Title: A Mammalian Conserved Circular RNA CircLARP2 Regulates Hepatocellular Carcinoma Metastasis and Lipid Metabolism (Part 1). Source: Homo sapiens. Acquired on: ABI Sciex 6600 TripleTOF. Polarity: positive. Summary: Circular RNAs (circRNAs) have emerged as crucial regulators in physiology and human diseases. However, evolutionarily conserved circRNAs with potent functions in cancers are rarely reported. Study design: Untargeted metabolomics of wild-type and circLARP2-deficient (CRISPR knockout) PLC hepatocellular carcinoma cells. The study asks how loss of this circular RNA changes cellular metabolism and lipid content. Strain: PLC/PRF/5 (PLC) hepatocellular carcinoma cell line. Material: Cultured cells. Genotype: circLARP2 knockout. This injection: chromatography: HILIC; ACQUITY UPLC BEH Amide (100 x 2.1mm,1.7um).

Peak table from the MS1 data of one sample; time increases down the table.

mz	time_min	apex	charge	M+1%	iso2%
806.758	17.65	1.9e7	1	46	-
611.539	17.65	1.3e7	1	34	-
868.779	17.65	6.3e6	-	-	-
867.774	17.65	5.4e6	-	-	-
922.823	17.65	5.3e6	-	-	-
240.268	17.65	3.9e6	-	-	-
273.257	17.65	2.3e6	-	-	-
749.618	17.66	1.3e7	1	67	-
924.748	17.66	4.5e6	-	-	-
1005.866	17.66	3.8e6	-	-	-
381.350	17.66	3.6e6	-	-	-
243.210	17.66	3.2e6	-	-	-
257.226	17.66	2.7e6	-	-	-
287.273	17.66	2.6e6	-	-	-
259.242	17.66	2.1e6	-	-	-
858.789	17.67	2.5e7	1	64	-
933.787	17.67	2.4e7	1	45	-
585.523	17.67	5.5e6	1	58	-
837.731	17.67	5.0e6	-	-	-
849.771	17.67	4.0e6	-	-	-
863.745	17.67	3.5e6	-	-	-
655.564	17.68	1.3e7	1	52	-
775.635	17.68	1.2e7	1	67	-
1081.959	17.68	8.3e6	1	87	31
663.452	17.68	5.5e6	-	-	-
663.569	17.68	3.8e6	-	-	-
215.179	17.68	2.3e6	-	-	-
959.802	17.69	7.0e6	-	-	-
965.869	17.69	5.0e6	-	-	-
875.789	17.69	4.2e6	-	-	-
1721.462	17.69	4.0e6	1	162	-
841.795	17.69	3.2e6	-	-	-
842.761	17.69	2.6e6	-	-	-
637.554	17.70	1.4e7	1	57	-
677.548	17.70	1.2e7	1	53	-
941.790	17.70	6.9e6	1	67	37
645.579	17.70	6.4e6	-	-	-
920.811	17.70	4.7e6	-	-	-
681.579	17.70	3.9e6	-	-	-
949.896	17.70	3.2e6	-	-	-
753.653	17.70	2.9e6	-	-	-
523.471	17.71	2.5e7	1	47	-
791.747	17.71	2.3e7	1	63	19
870.757	17.71	1.7e7	1	33	-
911.747	17.71	8.7e6	1	48	28
974.907	17.71	8.3e6	1	66	-
873.791	17.71	4.8e6	-	-	-
1000.924	17.71	4.8e6	-	-	-
960.837	17.71	4.7e6	-	-	-
937.758	17.71	4.4e6	1	78	-
900.803	17.71	4.3e6	-	-	-
786.599	17.71	2.4e6	-	-	-
649.518	17.72	2.3e7	1	47	-
961.839	17.72	4.9e6	-	-	-
899.807	17.72	4.5e6	-	-	-
274.273	17.72	4.1e6	-	-	-
1011.833	17.72	2.4e6	-	-	-
652.537	17.73	7.0e6	-	-	-
765.731	17.73	5.8e6	1	63	-
885.729	17.73	4.8e6	1	65	-
898.821	17.73	4.2e6	-	-	-
1686.512	17.73	3.8e6	1	94	74
822.752	17.73	3.4e6	-	-	-
269.210	17.73	2.6e6	-	-	-
1626.532	17.73	2.2e6	-	-	-
908.810	17.74	1.7e7	1	64	-
1032.893	17.74	1.7e7	1	66	46
643.564	17.74	1.6e7	1	35	-
623.502	17.74	1.3e7	1	46	-
787.713	17.74	1.0e7	1	60	-
843.738	17.74	6.7e6	1	59	-
829.703	17.74	4.2e6	-	-	-
985.818	17.74	4.1e6	-	-	-
522.355	17.74	3.6e6	-	-	-
646.584	17.74	2.9e6	-	-	-
616.573	17.74	2.2e6	-	-	-
1661.499	17.74	1.9e6	-	-	-
888.836	17.76	2.4e7	1	65	-
865.761	17.76	1.8e7	1	65	-
843.778	17.76	1.7e7	1	55	18
970.876	17.76	1.2e7	1	66	-
962.852	17.76	1.1e7	1	64	-
947.802	17.76	6.8e6	1	63	-
939.774	17.76	5.6e6	-	-	-
915.775	17.76	5.5e6	-	-	-
217.107	17.76	2.3e6	-	-	-
653.549	17.77	1.7e7	1	51	-
679.564	17.77	1.2e7	1	46	-
846.789	17.77	1.2e7	1	51	-
820.774	17.77	8.8e6	1	47	-
538.490	17.77	4.2e6	-	-	-
395.366	17.77	3.5e6	-	-	-
615.534	17.77	3.4e6	-	-	-
695.575	17.77	2.9e6	-	-	-
627.533	17.78	1.8e7	1	43	-
1324.185	17.78	1.6e7	1	101	43
968.862	17.78	1.4e7	1	75	-
577.554	17.78	7.6e6	1	60	-
383.366	17.78	7.0e6	1	31	-
872.805	17.78	5.4e6	1	75	-
